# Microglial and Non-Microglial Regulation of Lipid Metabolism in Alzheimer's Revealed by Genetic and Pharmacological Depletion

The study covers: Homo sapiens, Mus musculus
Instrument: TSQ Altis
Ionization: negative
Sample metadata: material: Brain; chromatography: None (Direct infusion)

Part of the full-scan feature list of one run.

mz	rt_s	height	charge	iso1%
626.1	2	2.6e4	-	-
636.1	3	5.2e3	-	-
606.7	4	1.5e4	-	-
617.2	4	1.2e4	-	-
634.5	5	8.4e3	-	-
677.3	6	1.4e4	-	-
903.3	6	2.5e4	-	-
707.1	6	6.8e3	-	-
983.6	7	2.9e4	-	-
706.6	7	7.3e3	-	-
776.8	8	2.9e4	-	-
692.0	8	1.5e4	-	-
715.2	9	4.3e4	-	-
937.5	9	4.1e4	-	-
954.5	9	4.0e4	-	-
735.1	9	2.6e4	-	-
664.2	9	1.3e4	-	-
675.7	9	1.3e4	-	-
636.2	9	6.0e3	-	-
958.5	10	3.1e4	-	-
647.2	10	1.4e4	-	-
604.8	10	1.0e4	-	-
853.6	10	5.5e4	-	-
661.6	10	1.9e4	-	-
801.8	10	1.2e4	-	-
607.1	10	9.8e3	-	-
641.3	10	7.9e3	-	-
861.7	11	7.7e4	-	-
669.4	11	1.8e4	-	-
997.2	11	1.7e4	-	-
629.6	11	1.5e4	-	-
671.2	11	9.9e3	-	-
738.2	12	3.9e4	-	-
827.3	12	3.7e4	-	-
662.3	12	1.2e4	-	-
680.1	13	3.0e4	-	-
619.6	13	2.1e4	-	-
829.2	13	1.4e4	-	-
719.0	13	1.4e4	-	-
707.4	13	9.7e3	-	-
697.1	13	9.5e3	-	-
635.6	13	8.4e3	-	-
609.1	13	8.0e3	-	-
935.3	14	4.1e4	-	-
713.4	14	2.1e4	-	-
633.3	14	2.0e4	-	-
930.8	14	1.3e4	-	-
635.1	14	1.3e4	-	-
648.2	14	9.4e3	-	-
651.6	14	8.9e3	-	-
950.1	14	3.4e4	-	-
955.4	14	2.2e4	-	-
856.9	14	2.1e4	-	-
947.3	14	2.1e4	-	-
733.0	14	1.9e4	-	-
672.3	14	1.7e4	-	-
697.8	15	1.9e4	-	-
604.7	15	1.1e4	-	-
759.6	16	2.2e4	-	-
646.8	16	1.2e4	-	-
639.1	16	9.5e3	-	-
915.8	17	2.0e4	-	-
741.6	17	1.9e4	-	-
871.1	18	3.0e4	-	-
626.5	18	1.9e4	-	-
949.0	19	3.0e4	-	-
606.6	19	2.1e4	-	-
879.1	20	7.2e4	-	-
721.8	20	4.9e4	-	-
974.4	20	4.1e4	-	-
995.4	20	3.2e4	1	78
939.9	20	2.7e4	-	-
987.6	20	2.3e4	-	-
929.8	20	2.2e4	-	-
682.5	21	8.1e4	-	-
672.2	21	5.5e4	-	-
869.6	21	5.4e4	-	-
664.1	21	5.1e4	-	-
707.3	21	5.1e4	-	-
660.8	21	4.7e4	-	-
958.4	21	4.1e4	-	-
985.1	21	3.8e4	-	-
648.5	21	3.5e4	-	-
605.2	21	3.1e4	-	-
947.6	21	2.7e4	-	-
631.3	22	5.6e4	-	-
619.5	22	5.6e4	-	-
759.2	22	5.5e4	-	-
903.5	22	5.2e4	-	-
711.2	22	4.8e4	-	-
635.4	22	4.6e4	-	-
894.1	22	4.3e4	-	-
957.5	22	4.1e4	-	-
638.2	22	4.0e4	-	-
650.2	22	4.0e4	-	-
801.5	22	3.9e4	-	-
696.1	22	3.6e4	-	-
983.6	22	3.3e4	-	-
670.4	22	2.9e4	-	-
954.2	22	2.6e4	-	-
947.3	22	2.6e4	-	-
991.9	22	2.5e4	-	-
646.4	22	2.2e4	-	-
688.4	22	2.4e5	1	29
693.4	22	1.6e5	-	-
857.5	22	8.1e4	-	-
737.4	22	6.6e4	-	-
657.9	22	6.1e4	-	-
632.9	22	5.2e4	-	-
609.0	22	5.2e4	-	-
661.1	22	5.1e4	-	-
704.3	22	5.0e4	-	-
625.0	22	4.9e4	-	-
951.5	22	4.7e4	-	-
636.5	22	4.4e4	-	-
945.5	22	4.0e4	-	-
608.0	22	3.9e4	-	-
618.6	22	3.5e4	-	-
644.1	22	3.5e4	-	-
655.3	22	3.4e4	-	-
634.5	22	2.7e4	-	-
989.8	22	2.6e4	-	-
729.5	23	2.6e5	-	-
765.5	23	2.4e5	-	-
675.3	23	8.4e4	-	-
683.2	23	7.6e4	-	-
680.4	23	6.6e4	-	-
932.2	23	5.2e4	-	-
649.1	23	4.9e4	-	-
800.0	23	4.7e4	-	-
831.9	23	4.3e4	-	-
639.9	23	4.3e4	-	-
643.5	23	4.2e4	-	-
713.9	23	4.0e4	-	-
632.1	23	4.0e4	-	-
662.3	23	3.9e4	-	-
829.5	23	3.4e4	-	-
665.3	23	3.3e4	-	-
993.5	23	3.2e4	-	-
975.5	23	3.2e4	-	-
629.6	23	3.0e4	-	-
951.1	23	2.8e4	-	-
666.6	23	2.6e4	-	-
901.5	23	2.1e4	-	-
686.4	24	2.9e6	-	-
791.5	24	1.4e6	1	35
684.4	24	3.0e5	-	-
806.5	24	2.1e5	-	-
782.5	24	1.5e5	-	-
714.4	24	6.7e4	-	-
677.3	24	5.8e4	-	-
642.0	24	5.5e4	-	-
629.1	24	5.4e4	-	-
656.9	24	4.8e4	-	-
698.1	24	4.5e4	-	-
699.6	24	4.0e4	-	-
669.9	24	4.0e4	-	-
618.1	24	3.8e4	-	-
982.8	24	3.4e4	-	-
997.4	24	3.1e4	-	-
971.3	24	2.9e4	-	-
943.4	24	2.5e4	-	-
760.5	25	1.3e5	1	67
757.5	25	7.8e4	-	-
715.4	25	7.3e4	-	-
621.2	25	7.2e4	-	-
614.2	25	5.0e4	-	-
622.1	25	4.8e4	-	-
696.4	25	4.7e4	-	-
635.1	25	4.7e4	-	-
607.1	25	4.4e4	-	-
640.3	25	4.2e4	-	-
669.0	25	4.1e4	-	-
894.8	25	4.0e4	-	-
964.9	25	3.8e4	-	-
956.7	25	3.6e4	-	-
911.7	25	2.9e4	-	-
945.9	25	2.8e4	-	-
747.5	26	4.1e5	-	-
777.5	26	1.8e5	-	-
730.5	26	1.4e5	-	-
814.5	26	1.4e5	1	55
741.4	26	8.6e4	-	-
721.2	26	8.3e4	-	-
670.9	26	7.1e4	-	-
799.3	26	5.8e4	-	-
735.9	26	5.5e4	-	-
871.6	26	5.4e4	-	-
660.1	26	5.1e4	-	-
608.6	26	3.8e4	-	-
677.7	26	2.9e4	-	-
999.5	26	2.3e4	-	-
790.5	26	2.7e6	-	-
726.5	26	5.2e5	-	-
763.5	26	3.1e5	-	-
861.6	26	1.1e5	-	-
732.7	26	7.4e4	-	-
952.6	26	7.1e4	-	-
681.3	26	6.1e4	-	-
912.5	26	5.3e4	-	-
